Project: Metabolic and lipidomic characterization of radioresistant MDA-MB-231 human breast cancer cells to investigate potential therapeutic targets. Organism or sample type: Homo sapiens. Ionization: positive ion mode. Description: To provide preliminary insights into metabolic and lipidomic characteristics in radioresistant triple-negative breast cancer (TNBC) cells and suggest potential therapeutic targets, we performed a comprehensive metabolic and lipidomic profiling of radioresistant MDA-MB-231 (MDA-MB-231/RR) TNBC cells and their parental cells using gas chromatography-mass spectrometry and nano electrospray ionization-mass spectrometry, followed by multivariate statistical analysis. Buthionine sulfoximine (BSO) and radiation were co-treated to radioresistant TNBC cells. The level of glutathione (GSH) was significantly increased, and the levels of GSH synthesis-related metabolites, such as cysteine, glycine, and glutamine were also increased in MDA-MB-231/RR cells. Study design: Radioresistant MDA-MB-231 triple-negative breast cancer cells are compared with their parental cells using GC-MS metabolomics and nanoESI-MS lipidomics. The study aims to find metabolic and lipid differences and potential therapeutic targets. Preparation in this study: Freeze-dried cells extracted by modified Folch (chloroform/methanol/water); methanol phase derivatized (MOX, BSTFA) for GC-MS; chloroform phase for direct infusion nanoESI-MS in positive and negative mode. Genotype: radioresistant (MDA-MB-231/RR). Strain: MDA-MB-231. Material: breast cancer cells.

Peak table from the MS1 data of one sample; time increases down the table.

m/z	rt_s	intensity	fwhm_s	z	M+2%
688.0	80	2.1e4	5	-	-
823.9	80	2.0e4	2	-	-
1039.6	80	2.0e4	7	-	-
582.8	80	1.9e4	4	-	-
821.8	80	1.9e4	6	-	-
906.2	80	1.8e4	1	-	-
776.9	80	1.8e4	4	-	-
1070.3	80	1.7e4	3	-	-
586.6	81	3.2e4	1	-	-
814.3	81	2.1e4	8	-	-
707.8	81	1.9e4	3	-	-
1169.1	81	1.9e4	7	1	-
642.9	81	1.8e4	6	-	-
826.1	81	1.7e4	6	-	-
1054.3	81	1.7e4	6	1	-
1014.4	81	2.9e4	5	1	-
805.0	81	2.8e4	2	-	-
823.6	81	2.7e4	8	-	-
687.1	81	1.9e4	4	-	-
772.9	81	1.7e4	1	-	-
799.0	81	3.0e4	2	-	-
789.2	81	3.0e4	5	-	-
627.1	81	2.9e4	1	-	-
685.0	81	2.8e4	8	-	-
1037.1	81	2.4e4	6	-	-
836.1	81	2.4e4	2	-	-
780.6	81	2.2e4	5	-	-
1033.3	81	1.8e4	3	-	-
830.1	81	1.7e4	5	-	-
593.9	81	2.8e4	7	-	-
808.6	81	2.6e4	5	-	-
704.5	81	2.4e4	5	-	-
1025.6	81	2.2e4	1	-	-
580.7	81	2.2e4	9	-	-
748.6	81	2.2e4	7	-	-
1044.1	81	1.9e4	1	-	-
720.8	81	1.8e4	1	-	-
584.7	81	3.4e4	1	-	-
746.5	81	2.8e4	6	1	-
563.2	81	2.6e4	9	-	-
642.1	81	2.5e4	4	-	-
1034.9	81	2.1e4	5	1	-
773.3	81	2.0e4	6	-	-
730.5	81	1.7e4	3	-	-
671.3	81	1.7e4	5	-	-
631.8	81	1.7e4	3	-	-
625.0	81	3.0e4	10	-	-
686.3	81	2.6e4	4	-	-
774.7	81	2.6e4	7	-	-
822.9	81	2.5e4	8	-	-
732.1	81	2.3e4	1	-	-
985.2	81	2.3e4	2	-	-
834.2	81	2.1e4	5	-	-
607.6	81	2.0e4	9	-	-
825.6	81	2.0e4	8	-	-
702.4	81	1.9e4	3	-	-
616.1	81	1.9e4	11	-	-
1034.2	81	1.8e4	1	-	-
757.6	81	1.7e4	2	-	-
613.4	81	1.7e4	2	-	-
841.3	81	1.6e4	2	-	-
594.2	81	3.2e4	7	-	-
578.9	81	3.1e4	1	-	-
774.5	81	3.0e4	5	-	-
768.6	81	2.5e4	8	-	-
576.4	81	2.4e4	2	-	-
814.4	81	2.3e4	4	-	-
625.6	81	2.3e4	4	-	-
687.7	81	2.2e4	7	-	-
614.5	81	2.0e4	3	-	-
920.4	81	1.9e4	1	1	-
1038.1	81	1.9e4	3	-	-
566.6	81	1.6e4	1	-	-
735.6	81	1.6e4	3	-	-
759.1	81	3.1e4	7	-	-
832.0	81	3.1e4	2	-	-
784.7	81	2.9e4	6	-	-
798.4	81	2.9e4	6	-	-
613.0	81	2.8e4	7	-	-
759.5	81	2.7e4	12	-	-
733.7	81	2.7e4	5	-	-
703.6	81	2.4e4	1	-	-
1169.3	81	2.3e4	3	-	-
776.0	81	2.2e4	9	-	-
685.5	81	2.1e4	7	-	-
812.1	81	1.9e4	7	-	-
812.4	81	1.9e4	4	-	-
583.3	81	1.9e4	2	-	-
735.5	81	1.8e4	3	-	-
752.4	81	1.8e4	8	-	-
718.7	81	1.7e4	2	-	-
1014.3	82	2.8e4	8	-	-
824.6	82	2.5e4	4	-	-
778.0	82	2.3e4	5	-	-
823.2	82	2.1e4	8	-	-
897.1	82	1.9e4	2	-	-
504.6	82	1.9e4	5	-	-
792.3	82	1.9e4	7	-	-
580.3	82	1.7e4	3	-	-
828.2	82	1.7e4	6	-	-
